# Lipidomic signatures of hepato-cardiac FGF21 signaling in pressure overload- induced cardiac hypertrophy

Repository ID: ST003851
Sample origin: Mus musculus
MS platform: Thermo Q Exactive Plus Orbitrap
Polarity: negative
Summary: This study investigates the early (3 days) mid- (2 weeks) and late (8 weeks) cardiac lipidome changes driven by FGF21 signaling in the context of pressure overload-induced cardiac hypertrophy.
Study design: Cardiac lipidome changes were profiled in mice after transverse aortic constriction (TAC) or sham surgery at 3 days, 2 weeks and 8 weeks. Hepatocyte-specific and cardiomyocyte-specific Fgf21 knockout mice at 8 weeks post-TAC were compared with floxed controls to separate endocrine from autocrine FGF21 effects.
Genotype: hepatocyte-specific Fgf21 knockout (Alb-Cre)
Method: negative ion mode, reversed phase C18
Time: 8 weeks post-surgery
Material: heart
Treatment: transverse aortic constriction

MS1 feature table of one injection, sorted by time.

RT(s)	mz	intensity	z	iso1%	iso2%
859	729.616	3.5e5	1	39	-
859	637.590	3.3e5	1	47	-
859	170.832	3.3e5	-	-	-
859	173.881	3.0e5	-	-	-
859	161.912	2.8e5	-	-	-
859	248.826	2.2e5	-	-	-
859	172.829	2.2e5	-	-	-
859	210.848	2.2e5	-	-	-
859	218.875	1.7e5	-	-	-
859	218.877	1.7e5	-	-	-
859	1310.122	1.6e5	1	57	-
859	581.527	1.5e5	-	-	-
859	410.163	1.4e5	-	-	-
859	247.899	1.0e5	-	-	-
859	222.874	9.7e4	-	-	-
859	172.831	9.4e4	-	-	-
859	236.841	8.8e4	-	-	-
859	205.097	8.6e4	-	-	-
859	397.031	7.4e4	-	-	-
859	194.988	7.2e4	-	-	-
859	531.027	7.0e4	-	-	-
859	483.046	7.0e4	-	-	-
859	275.140	6.9e4	-	-	-
859	152.910	6.8e4	-	-	-
859	381.233	6.2e4	-	-	-
860	199.850	4.3e5	-	-	-
860	168.835	2.6e5	-	-	-
860	325.181	2.6e5	-	-	-
860	249.892	2.4e5	-	-	-
860	153.867	2.4e5	-	-	-
860	176.858	2.3e5	-	-	-
860	165.836	2.2e5	-	-	-
860	163.839	2.1e5	-	-	-
860	1011.872	2.1e5	1	74	-
860	706.636	2.0e5	1	49	-
860	197.807	1.9e5	-	-	-
860	1054.786	1.9e5	1	69	-
860	473.283	1.7e5	-	-	-
860	155.864	1.7e5	-	-	-
860	713.621	1.5e5	-	-	-
860	195.810	1.5e5	-	-	-
860	208.848	1.5e5	-	-	-
860	197.906	1.1e5	-	-	-
860	219.832	1.0e5	-	-	-
860	465.018	9.5e4	-	-	-
860	224.871	9.1e4	-	-	-
860	220.872	8.4e4	-	-	-
860	173.100	8.3e4	-	-	-
860	177.907	7.2e4	-	-	-
860	201.847	7.0e4	-	-	-
860	175.087	6.7e4	-	-	-
860	207.113	6.5e4	-	-	-
860	1027.868	6.4e4	-	-	-
860	235.844	6.2e4	-	-	-
862	1035.765	1.1e5	1	100	-
862	421.012	6.3e4	-	-	-
863	615.046	6.9e4	-	-	-
863	399.010	6.1e4	-	-	-
866	199.804	8.4e4	-	-	-
866	341.196	7.1e4	-	-	-
866	890.687	1.3e5	1	52	-
866	887.724	9.4e4	1	72	-
866	247.824	8.2e4	-	-	-
866	232.930	6.3e4	-	-	-
867	839.620	6.2e4	-	-	-
868	779.599	3.0e5	1	64	26
868	1004.770	9.4e4	1	56	-
868	284.997	5.9e4	-	-	-
869	178.887	1.4e5	-	-	-
870	192.889	2.6e5	-	-	-
870	236.930	2.0e5	-	-	-
870	916.703	1.3e5	1	62	-
870	843.593	7.5e4	-	-	-
872	243.824	3.9e5	-	-	-
872	180.889	6.2e4	-	-	-
872	828.650	1.7e5	1	50	-
873	684.607	3.7e5	1	48	32
873	206.942	3.1e5	-	-	-
873	1012.775	2.0e5	1	63	-
873	230.931	1.1e5	-	-	-
874	233.930	1.2e5	-	-	-
874	235.931	7.7e4	-	-	-
874	206.988	6.7e4	-	-	-
874	159.978	6.7e4	-	-	-
874	255.006	6.0e4	-	-	-
875	274.996	7.0e4	-	-	-
875	537.018	6.0e4	-	-	-
876	1493.950	2.6e5	1	84	-
877	421.012	7.4e4	-	-	-
877	303.008	6.3e4	-	-	-
877	559.022	6.0e4	-	-	-
878	859.589	1.9e5	-	-	-
878	289.012	8.8e4	-	-	-
878	301.012	7.0e4	-	-	-
878	569.024	6.3e4	-	-	-
878	513.036	6.1e4	-	-	-
879	529.031	8.0e4	-	-	-
879	319.003	6.6e4	-	-	-
879	242.176	6.4e4	-	-	-
879	164.996	5.9e4	-	-	-
879	771.480	1.4e5	2	119	-
879	533.043	7.5e4	-	-	-
879	449.007	6.0e4	-	-	-
880	230.988	7.5e4	-	-	-
880	169.007	6.2e4	-	-	-
881	641.045	7.2e4	-	-	-
881	515.052	6.2e4	-	-	-
881	623.035	6.2e4	-	-	-
881	485.025	5.9e4	-	-	-
881	435.027	5.9e4	-	-	-
881	637.590	6.7e4	-	-	-
881	639.029	6.7e4	-	-	-
881	299.149	6.4e4	-	-	-
881	443.016	6.0e4	-	-	-
882	609.558	1.5e5	1	38	-
882	205.098	7.1e4	-	-	-
882	175.050	6.0e4	-	-	-
883	179.856	3.5e5	-	-	-
883	1056.802	1.7e5	1	58	-
883	195.810	1.2e5	-	-	-
883	210.845	1.1e5	-	-	-
883	396.147	9.6e4	-	-	-
884	794.623	3.9e5	1	46	-
884	201.879	3.7e5	-	-	-
884	180.855	3.6e5	-	-	-
884	214.851	3.6e5	-	-	-
884	211.849	3.3e5	-	-	-
884	214.846	3.2e5	-	-	-
884	192.855	3.2e5	-	-	-
884	204.878	3.2e5	-	-	-
884	208.848	2.9e5	-	-	-
884	161.912	2.7e5	-	-	-
884	178.855	2.6e5	-	-	-
884	199.850	2.4e5	-	-	-
884	206.878	2.4e5	-	-	-
884	181.856	2.3e5	-	-	-
884	150.888	2.3e5	-	-	-
884	184.858	2.3e5	-	-	-
884	219.875	2.2e5	-	-	-
884	197.851	2.2e5	-	-	-
884	170.832	2.2e5	-	-	-
884	203.877	2.2e5	-	-	-
884	218.877	2.1e5	-	-	-
884	195.854	2.1e5	-	-	-
884	211.846	2.1e5	-	-	-
884	163.839	2.0e5	-	-	-
884	165.836	2.0e5	-	-	-
884	168.835	2.0e5	-	-	-
884	209.880	1.9e5	-	-	-
884	212.845	1.7e5	-	-	-
884	696.652	1.7e5	1	45	-
884	173.881	1.6e5	-	-	-
884	153.867	1.5e5	-	-	-
884	410.163	1.4e5	-	-	-
884	216.848	1.3e5	-	-	-
884	189.860	1.3e5	-	-	-
884	172.829	1.3e5	-	-	-
884	249.892	1.2e5	-	-	-
884	197.807	1.2e5	-	-	-
884	213.846	1.2e5	-	-	-
884	239.868	1.1e5	-	-	-
884	155.864	1.0e5	-	-	-
884	234.820	9.3e4	-	-	-
884	199.804	8.7e4	-	-	-
884	237.867	8.6e4	-	-	-
884	236.869	8.1e4	-	-	-
884	220.872	7.1e4	-	-	-
884	233.869	6.5e4	-	-	-
884	238.869	6.0e4	-	-	-
885	1419.935	6.8e4	1	100	-
887	1469.950	3.2e5	1	84	-
888	591.048	9.5e4	-	-	-
889	708.652	2.9e5	1	54	-
889	747.480	4.2e5	2	109	-
889	399.010	7.4e4	-	-	-
889	474.287	6.6e4	-	-	-
889	582.531	6.3e4	-	-	-
889	491.034	6.2e4	-	-	-
891	779.582	8.8e4	-	-	-
891	729.058	5.9e4	-	-	-
891	230.988	7.2e4	-	-	-
893	186.998	1.5e5	-	-	-
893	483.009	6.9e4	-	-	-
894	859.589	1.9e5	-	-	-
894	843.594	1.0e5	1	58	-
894	209.004	8.2e4	-	-	-
894	330.858	7.7e4	-	-	-
894	839.620	7.0e4	-	-	-
894	427.041	6.3e4	-	-	-
894	525.056	6.0e4	-	-	-
895	207.004	6.7e4	-	-	-
896	209.849	3.6e5	-	-	-
896	182.861	3.2e5	-	-	-
896	176.858	3.0e5	-	-	-
896	206.850	2.5e5	-	-	-
896	158.892	2.5e5	-	-	-
896	214.851	2.1e5	-	-	-
896	208.848	2.0e5	-	-	-
896	211.849	1.9e5	-	-	-
896	860.591	1.3e5	1	41	-
